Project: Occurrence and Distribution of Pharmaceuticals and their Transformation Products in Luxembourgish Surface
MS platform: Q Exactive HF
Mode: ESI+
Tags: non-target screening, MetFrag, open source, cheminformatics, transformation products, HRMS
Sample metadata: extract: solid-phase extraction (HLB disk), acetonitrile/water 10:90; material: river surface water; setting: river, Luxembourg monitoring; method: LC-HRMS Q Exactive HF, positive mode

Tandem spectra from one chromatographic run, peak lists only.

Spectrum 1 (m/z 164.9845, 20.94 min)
86.993 = 0.079
101.008 = 0.119
104.964 = 0.077
105.004 = 0.122
119.019 = 1.000
119.086 = 0.042
133.035 = 0.354
137.030 = 0.252
151.045 = 0.099

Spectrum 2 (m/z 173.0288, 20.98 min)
116.966 = 0.051
130.982 = 0.089
144.998 = 0.100
156.998 = 0.057
159.013 = 1.000
173.029 = 0.262

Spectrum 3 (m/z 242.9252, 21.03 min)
59.941 = 0.062
62.982 = 0.082
105.034 = 0.170
106.951 = 0.279
116.872 = 0.055
180.063 = 1.000
181.122 = 0.053
184.890 = 0.056
197.090 = 0.184
215.106 = 0.076

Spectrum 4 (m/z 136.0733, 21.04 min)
118.065 = 0.293
134.077 = 0.163
136.076 = 1.000

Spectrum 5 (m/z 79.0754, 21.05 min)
61.011 = 0.350
62.019 = 0.082
63.998 = 1.000

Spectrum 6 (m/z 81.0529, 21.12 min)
53.039 = 0.009
63.007 = 0.063
64.014 = 0.015
65.994 = 0.191
79.054 = 0.018
81.053 = 1.000

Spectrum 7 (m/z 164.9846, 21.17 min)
86.993 = 0.042
101.009 = 0.138
104.963 = 0.130
105.003 = 0.117
119.019 = 1.000
122.974 = 0.044
133.035 = 0.323
137.030 = 0.287
151.046 = 0.114

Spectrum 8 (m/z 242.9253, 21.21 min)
75.030 = 0.044
90.977 = 0.055
105.034 = 0.155
106.951 = 0.249
107.146 = 0.046
180.063 = 1.000
197.089 = 0.287
215.107 = 0.096
224.056 = 0.047
230.847 = 0.049

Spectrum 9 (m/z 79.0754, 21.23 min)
61.011 = 0.340
62.019 = 0.080
63.998 = 1.000

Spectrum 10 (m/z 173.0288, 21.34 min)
116.966 = 0.046
130.982 = 0.093
144.998 = 0.105
156.998 = 0.049
159.013 = 1.000
173.029 = 0.263

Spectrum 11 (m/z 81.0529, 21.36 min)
53.039 = 0.006
54.042 = 0.008
63.007 = 0.055
64.014 = 0.014
65.994 = 0.142
79.054 = 0.018
81.053 = 1.000

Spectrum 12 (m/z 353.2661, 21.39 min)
69.008 = 0.079
80.948 = 0.191
81.070 = 0.088
90.977 = 0.217
217.082 = 0.134
236.729 = 0.112
308.295 = 0.212
317.761 = 0.105
353.269 = 1.000

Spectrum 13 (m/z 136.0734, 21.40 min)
74.016 = 0.175
118.065 = 0.257
136.076 = 1.000

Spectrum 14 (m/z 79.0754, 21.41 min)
61.011 = 0.339
62.019 = 0.082
63.998 = 1.000

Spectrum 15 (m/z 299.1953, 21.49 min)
60.037 = 0.014
61.905 = 0.014
62.982 = 0.019
71.086 = 0.027
83.086 = 0.017
182.033 = 0.015
209.084 = 0.039
299.196 = 1.000

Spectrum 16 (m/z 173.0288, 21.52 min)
116.966 = 0.041
130.982 = 0.089
144.998 = 0.091
156.998 = 0.052
159.013 = 1.000
173.029 = 0.259

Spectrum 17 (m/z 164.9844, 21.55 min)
86.993 = 0.067
95.085 = 0.041
101.009 = 0.118
104.963 = 0.104
105.004 = 0.123
119.019 = 1.000
122.974 = 0.046
123.081 = 0.048
133.035 = 0.332
137.030 = 0.279
137.096 = 0.049
151.045 = 0.133

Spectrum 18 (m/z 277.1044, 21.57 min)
62.982 = 0.127
67.054 = 0.080
67.942 = 0.075
77.064 = 0.071
96.130 = 0.083
115.957 = 0.085
118.952 = 0.082
120.911 = 0.082
128.878 = 0.085
179.143 = 0.168
235.170 = 0.109
277.105 = 1.000

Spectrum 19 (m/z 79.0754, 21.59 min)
61.011 = 0.336
62.019 = 0.082
63.998 = 1.000

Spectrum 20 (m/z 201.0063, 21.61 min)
57.012 = 0.499
64.978 = 1.000
93.915 = 0.468
114.135 = 0.451
139.890 = 0.429
141.964 = 0.457
159.081 = 0.626
159.117 = 0.759
169.978 = 0.524
186.931 = 0.641

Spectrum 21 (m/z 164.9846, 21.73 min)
86.993 = 0.047
101.009 = 0.141
104.964 = 0.074
105.003 = 0.111
109.102 = 0.048
118.980 = 0.042
119.019 = 1.000
122.974 = 0.040
133.035 = 0.318
137.030 = 0.268
151.046 = 0.081

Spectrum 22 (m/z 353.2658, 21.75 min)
62.982 = 0.086
69.070 = 0.114
80.948 = 0.122
90.977 = 0.248
146.913 = 0.081
205.959 = 0.077
217.082 = 0.181
308.295 = 0.175
316.705 = 0.076
334.369 = 0.085
335.314 = 0.084
353.270 = 1.000

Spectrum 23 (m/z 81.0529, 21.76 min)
53.039 = 0.008
54.042 = 0.006
63.007 = 0.049
64.014 = 0.011
64.986 = 0.007
65.994 = 0.160
79.054 = 0.022
81.053 = 1.000

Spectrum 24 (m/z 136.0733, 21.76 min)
91.054 = 0.346
118.065 = 0.287
136.076 = 1.000

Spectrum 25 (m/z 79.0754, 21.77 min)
61.011 = 0.330
62.019 = 0.087
63.998 = 1.000

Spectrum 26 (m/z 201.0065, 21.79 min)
64.978 = 1.000
72.964 = 0.292
95.086 = 0.406
101.095 = 0.258
130.087 = 0.279
159.117 = 0.389

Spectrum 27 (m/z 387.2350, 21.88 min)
54.068 = 0.007
92.017 = 0.008
141.840 = 0.006
170.980 = 0.010
196.770 = 0.007
206.054 = 0.008
241.108 = 0.006
285.010 = 0.010
287.147 = 0.012
306.289 = 0.007
329.194 = 0.009
355.070 = 0.008
387.236 = 1.000

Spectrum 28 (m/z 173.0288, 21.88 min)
116.966 = 0.049
130.982 = 0.096
144.998 = 0.110
156.998 = 0.056
159.013 = 1.000
173.029 = 0.267

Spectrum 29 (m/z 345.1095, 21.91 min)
62.982 = 0.041
273.132 = 0.043
273.168 = 1.000
313.176 = 0.054

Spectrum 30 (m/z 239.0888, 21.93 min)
55.069 = 0.025
63.975 = 0.023
75.986 = 0.031
75.989 = 0.026
89.060 = 0.028
90.977 = 0.031
116.843 = 0.034
132.853 = 0.024
134.169 = 0.026
170.979 = 0.076
195.104 = 0.045
208.836 = 0.058
208.846 = 0.061
239.089 = 1.000

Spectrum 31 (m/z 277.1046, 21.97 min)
79.941 = 0.071
95.086 = 0.120
100.895 = 0.071
125.153 = 0.075
130.996 = 0.069
136.109 = 0.076
171.118 = 0.069
179.143 = 0.124
235.169 = 0.102
277.103 = 1.000

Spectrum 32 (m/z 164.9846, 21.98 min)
86.993 = 0.061
101.008 = 0.124
104.963 = 0.077
105.004 = 0.123
119.019 = 1.000
123.014 = 0.045
133.035 = 0.361
137.030 = 0.355
151.045 = 0.130

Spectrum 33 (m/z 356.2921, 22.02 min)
59.002 = 0.321
78.032 = 0.326
98.962 = 0.404
100.059 = 0.350
118.996 = 0.382
142.939 = 1.000
207.946 = 0.405

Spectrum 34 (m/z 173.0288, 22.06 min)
116.966 = 0.052
130.982 = 0.099
144.998 = 0.113
156.998 = 0.062
159.013 = 1.000
173.029 = 0.270

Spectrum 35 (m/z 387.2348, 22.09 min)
70.927 = 0.007
76.977 = 0.007
91.057 = 0.013
92.965 = 0.007
118.078 = 0.007
145.956 = 0.006
170.979 = 0.008
207.092 = 0.008
285.009 = 0.014
329.194 = 0.020
355.071 = 0.009
355.153 = 0.011
355.263 = 0.007
378.143 = 0.007
387.235 = 1.000

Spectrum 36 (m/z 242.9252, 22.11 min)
65.901 = 0.067
84.076 = 0.061
105.033 = 0.154
106.951 = 0.303
113.064 = 0.068
116.046 = 0.064
180.063 = 1.000
197.089 = 0.308
209.216 = 0.138

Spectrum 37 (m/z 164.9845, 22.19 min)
86.993 = 0.049
101.008 = 0.115
104.964 = 0.053
105.004 = 0.116
119.019 = 1.000
133.035 = 0.365
137.030 = 0.296
137.096 = 0.059
150.969 = 0.048
151.045 = 0.089

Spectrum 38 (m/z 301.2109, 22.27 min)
85.979 = 0.028
157.102 = 0.027
189.015 = 0.028
208.200 = 0.072
229.105 = 0.044
255.157 = 0.034
301.212 = 1.000

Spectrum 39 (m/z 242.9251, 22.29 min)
62.982 = 0.069
81.070 = 0.099
91.040 = 0.058
105.034 = 0.208
106.951 = 0.324
139.987 = 0.060
180.063 = 1.000
183.117 = 0.060
197.090 = 0.269
207.951 = 0.167
215.107 = 0.088

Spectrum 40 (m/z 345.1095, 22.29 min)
203.021 = 0.052
209.245 = 0.072
273.131 = 0.049
273.167 = 1.000
313.174 = 0.041

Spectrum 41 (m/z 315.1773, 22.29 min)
76.070 = 0.008
135.003 = 0.018
136.062 = 0.026
178.946 = 0.181
180.063 = 0.009
255.174 = 0.007
257.138 = 0.007
303.841 = 0.007
315.177 = 1.000

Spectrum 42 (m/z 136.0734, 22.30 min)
81.936 = 0.183
91.054 = 0.181
108.081 = 0.247
136.076 = 1.000

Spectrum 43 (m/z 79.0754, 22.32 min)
61.011 = 0.329
62.019 = 0.082
63.998 = 1.000

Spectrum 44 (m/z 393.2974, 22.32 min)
281.172 = 0.117
393.298 = 1.000

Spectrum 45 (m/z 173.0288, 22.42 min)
116.966 = 0.047
130.982 = 0.088
144.998 = 0.102
156.998 = 0.056
159.013 = 1.000
173.029 = 0.287

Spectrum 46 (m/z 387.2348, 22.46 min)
70.052 = 0.008
114.985 = 0.008
170.979 = 0.020
174.042 = 0.007
202.939 = 0.008
210.889 = 0.010
221.069 = 0.008
244.832 = 0.007
285.010 = 0.012
329.194 = 0.020
349.994 = 0.009
352.052 = 0.008
355.154 = 0.015
387.235 = 1.000

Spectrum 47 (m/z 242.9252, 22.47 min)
53.968 = 0.046
60.005 = 0.046
95.086 = 0.052
105.034 = 0.137
106.951 = 0.329
109.093 = 0.060
180.063 = 1.000
197.090 = 0.199
215.106 = 0.062

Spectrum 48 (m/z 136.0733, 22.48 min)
87.049 = 0.188
91.054 = 0.214
136.076 = 1.000

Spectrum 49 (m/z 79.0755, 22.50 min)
61.011 = 0.334
62.019 = 0.083
63.998 = 1.000

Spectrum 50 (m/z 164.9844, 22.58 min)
86.993 = 0.062
95.086 = 0.043
101.008 = 0.135
104.964 = 0.100
105.003 = 0.134
118.980 = 0.040
119.019 = 1.000
133.029 = 0.045
133.035 = 0.344
137.030 = 0.339
151.046 = 0.128

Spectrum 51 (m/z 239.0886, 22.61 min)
78.885 = 0.038
89.060 = 0.028
90.036 = 0.029
90.977 = 0.033
170.980 = 0.083
195.105 = 0.046
202.136 = 0.025
209.012 = 0.055
239.089 = 1.000

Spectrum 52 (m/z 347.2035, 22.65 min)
76.921 = 0.008
104.024 = 0.008
132.001 = 0.008
167.031 = 0.024
203.008 = 0.016
210.894 = 0.011
273.166 = 0.008
302.013 = 0.008
341.692 = 0.008
347.204 = 1.000

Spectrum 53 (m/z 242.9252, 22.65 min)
78.095 = 0.068
105.034 = 0.169
106.951 = 0.558
159.116 = 0.085
180.063 = 1.000
181.070 = 0.071
194.885 = 0.073
197.090 = 0.200

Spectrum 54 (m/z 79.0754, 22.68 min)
61.011 = 0.343
62.019 = 0.083
63.998 = 1.000

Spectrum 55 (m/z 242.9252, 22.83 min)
56.949 = 0.079
105.034 = 0.142
106.930 = 0.079
106.951 = 0.486
153.990 = 0.075
180.063 = 1.000
197.090 = 0.250
210.222 = 0.118

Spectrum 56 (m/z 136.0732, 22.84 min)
136.022 = 1.000
136.062 = 0.488
136.076 = 0.108
136.087 = 0.017
136.112 = 0.235

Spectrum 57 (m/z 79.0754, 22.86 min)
61.011 = 0.342
62.019 = 0.087
63.998 = 1.000

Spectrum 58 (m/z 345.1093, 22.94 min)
190.954 = 0.040
228.785 = 0.047
246.901 = 0.043
273.167 = 1.000

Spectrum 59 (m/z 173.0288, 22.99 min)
116.966 = 0.042
130.982 = 0.095
144.998 = 0.114
156.998 = 0.063
159.013 = 1.000
173.029 = 0.278

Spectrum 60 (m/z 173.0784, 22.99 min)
116.966 = 0.053
130.982 = 0.089
144.998 = 0.091
156.998 = 0.070
159.013 = 1.000
173.079 = 0.451

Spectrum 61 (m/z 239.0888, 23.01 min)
80.050 = 0.028
93.998 = 0.023
170.979 = 0.115
175.990 = 0.026
195.105 = 0.037
210.934 = 0.033
239.089 = 1.000

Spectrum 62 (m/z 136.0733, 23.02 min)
53.920 = 0.142
74.039 = 0.163
80.992 = 0.154
91.054 = 0.166
136.076 = 1.000

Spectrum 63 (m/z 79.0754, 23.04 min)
61.011 = 0.340
62.019 = 0.083
63.998 = 1.000
